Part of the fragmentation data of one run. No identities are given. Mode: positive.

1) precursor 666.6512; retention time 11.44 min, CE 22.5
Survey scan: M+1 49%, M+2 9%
m/z = 88.1121, rel_int = 4
m/z = 99.0145, rel_int = 4
m/z = 99.9349, rel_int = 4
m/z = 252.2671, rel_int = 7
m/z = 258.7640, rel_int = 4
m/z = 264.2681, rel_int = 100
m/z = 282.2798, rel_int = 8
m/z = 339.2903, rel_int = 8
m/z = 341.3042, rel_int = 28
m/z = 365.3041, rel_int = 10
m/z = 458.6550, rel_int = 4
m/z = 563.8688, rel_int = 5
m/z = 567.6196, rel_int = 5
m/z = 586.5909, rel_int = 6
m/z = 604.6025, rel_int = 64
m/z = 625.6652, rel_int = 5
m/z = 631.5654, rel_int = 46
m/z = 648.6237, rel_int = 5

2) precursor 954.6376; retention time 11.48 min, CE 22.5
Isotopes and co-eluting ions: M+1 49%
m/z = 335.8328, rel_int = 3
m/z = 758.5328, rel_int = 6
m/z = 797.0047, rel_int = 3
m/z = 834.6782, rel_int = 100

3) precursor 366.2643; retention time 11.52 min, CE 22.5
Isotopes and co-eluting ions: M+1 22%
m/z = 88.1121, rel_int = 100

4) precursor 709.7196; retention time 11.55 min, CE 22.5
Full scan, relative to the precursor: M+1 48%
m/z = 88.1120, rel_int = 100
m/z = 91.2329, rel_int = 14

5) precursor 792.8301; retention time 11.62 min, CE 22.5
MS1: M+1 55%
m/z = 88.1121, rel_int = 100
m/z = 705.7234, rel_int = 17

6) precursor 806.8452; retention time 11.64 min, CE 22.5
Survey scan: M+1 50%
m/z = 88.1121, rel_int = 3
m/z = 102.1277, rel_int = 100
m/z = 184.0730, rel_int = 15
m/z = 705.7153, rel_int = 4

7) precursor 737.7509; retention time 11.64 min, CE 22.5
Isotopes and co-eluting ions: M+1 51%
m/z = 88.1121, rel_int = 100
m/z = 102.1278, rel_int = 12

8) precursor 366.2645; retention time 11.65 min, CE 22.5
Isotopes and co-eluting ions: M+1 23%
m/z = 88.1121, rel_int = 100

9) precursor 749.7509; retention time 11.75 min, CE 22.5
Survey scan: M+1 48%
m/z = 88.1120, rel_int = 100
m/z = 102.1279, rel_int = 9

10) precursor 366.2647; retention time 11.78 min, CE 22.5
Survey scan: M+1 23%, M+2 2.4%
m/z = 88.1121, rel_int = 100

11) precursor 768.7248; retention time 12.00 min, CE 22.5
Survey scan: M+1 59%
m/z = 88.1121, rel_int = 100

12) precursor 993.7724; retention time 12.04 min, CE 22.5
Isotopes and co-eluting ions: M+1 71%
m/z = 79.0538, rel_int = 49
m/z = 81.0697, rel_int = 51
m/z = 93.0698, rel_int = 51
m/z = 135.1164, rel_int = 66
m/z = 230.2239, rel_int = 50
m/z = 353.8302, rel_int = 53
m/z = 390.3069, rel_int = 86
m/z = 674.5182, rel_int = 100
m/z = 838.9088, rel_int = 64

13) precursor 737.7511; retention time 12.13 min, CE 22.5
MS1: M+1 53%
m/z = 88.1121, rel_int = 100

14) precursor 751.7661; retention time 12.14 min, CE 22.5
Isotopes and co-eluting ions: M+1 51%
m/z = 88.1120, rel_int = 5
m/z = 102.1277, rel_int = 100

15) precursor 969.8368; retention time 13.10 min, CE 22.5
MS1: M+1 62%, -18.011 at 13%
m/z = 91.2358, rel_int = 6
m/z = 184.0733, rel_int = 100

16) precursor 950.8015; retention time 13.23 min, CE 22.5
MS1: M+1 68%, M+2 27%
m/z = 88.1121, rel_int = 100
m/z = 342.3047, rel_int = 4
m/z = 343.3102, rel_int = 3
m/z = 629.5367, rel_int = 8

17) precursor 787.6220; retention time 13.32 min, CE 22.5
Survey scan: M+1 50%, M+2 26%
m/z = 94.8735, rel_int = 22
m/z = 169.7976, rel_int = 23
m/z = 184.0733, rel_int = 100
m/z = 721.6560, rel_int = 29

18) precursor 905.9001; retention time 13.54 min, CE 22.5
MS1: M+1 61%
m/z = 102.1278, rel_int = 100

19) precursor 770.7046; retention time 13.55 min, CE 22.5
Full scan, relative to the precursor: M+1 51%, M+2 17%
m/z = 88.1121, rel_int = 100

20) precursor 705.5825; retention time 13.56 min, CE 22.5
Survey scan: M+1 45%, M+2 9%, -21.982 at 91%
m/z = 123.1035, rel_int = 2
m/z = 124.9913, rel_int = 2
m/z = 378.1328, rel_int = 2
m/z = 516.8282, rel_int = 2
m/z = 705.5821, rel_int = 100

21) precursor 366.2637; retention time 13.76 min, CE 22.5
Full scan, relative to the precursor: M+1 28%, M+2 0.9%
m/z = 88.1121, rel_int = 100

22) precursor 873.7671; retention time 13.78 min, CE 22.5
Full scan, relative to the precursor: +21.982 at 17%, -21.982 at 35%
m/z = 102.1280, rel_int = 100
m/z = 180.0749, rel_int = 10
m/z = 235.0630, rel_int = 9
m/z = 516.7811, rel_int = 11
m/z = 550.4801, rel_int = 12
m/z = 552.4948, rel_int = 15
m/z = 573.4862, rel_int = 14
m/z = 574.4892, rel_int = 15
m/z = 600.5031, rel_int = 15
m/z = 603.5339, rel_int = 16
m/z = 604.5333, rel_int = 21

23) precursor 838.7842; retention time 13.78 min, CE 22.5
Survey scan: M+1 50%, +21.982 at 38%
m/z = 60.0812, rel_int = 3
m/z = 88.1121, rel_int = 100
m/z = 551.5058, rel_int = 5

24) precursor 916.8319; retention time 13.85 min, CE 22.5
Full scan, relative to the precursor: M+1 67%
m/z = 88.1121, rel_int = 100

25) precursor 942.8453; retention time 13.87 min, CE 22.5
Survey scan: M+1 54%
m/z = 88.1121, rel_int = 100
m/z = 102.1276, rel_int = 3
m/z = 114.0662, rel_int = 12

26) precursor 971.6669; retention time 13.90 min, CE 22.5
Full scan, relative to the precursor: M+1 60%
m/z = 103.9021, rel_int = 3
m/z = 124.0883, rel_int = 3
m/z = 124.1641, rel_int = 4
m/z = 142.9480, rel_int = 100
m/z = 254.1362, rel_int = 4
m/z = 286.9664, rel_int = 4
m/z = 521.7908, rel_int = 4
m/z = 548.9040, rel_int = 4
m/z = 650.2673, rel_int = 4
m/z = 654.8433, rel_int = 4
m/z = 851.7083, rel_int = 59
m/z = 904.9324, rel_int = 5

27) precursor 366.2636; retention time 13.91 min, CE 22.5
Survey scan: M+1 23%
m/z = 88.1121, rel_int = 100

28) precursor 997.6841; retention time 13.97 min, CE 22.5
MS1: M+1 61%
m/z = 98.9127, rel_int = 5
m/z = 142.9481, rel_int = 100
m/z = 243.8427, rel_int = 6
m/z = 266.2489, rel_int = 6
m/z = 379.2921, rel_int = 7
m/z = 516.0836, rel_int = 6
m/z = 877.7300, rel_int = 57
m/z = 911.9173, rel_int = 7

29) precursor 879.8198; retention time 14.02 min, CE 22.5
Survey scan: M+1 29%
m/z = 88.1121, rel_int = 100
m/z = 89.1154, rel_int = 9
m/z = 102.1276, rel_int = 7

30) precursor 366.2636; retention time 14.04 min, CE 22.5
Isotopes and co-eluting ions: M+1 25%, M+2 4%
m/z = 88.1121, rel_int = 100

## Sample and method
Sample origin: Homo sapiens
MS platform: Thermo Q Exactive Orbitrap
Strain: HepG2
Method: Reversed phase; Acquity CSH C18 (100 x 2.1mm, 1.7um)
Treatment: desaturase inhibitor
Time: 24 h
Material: HepG2 cells
Title: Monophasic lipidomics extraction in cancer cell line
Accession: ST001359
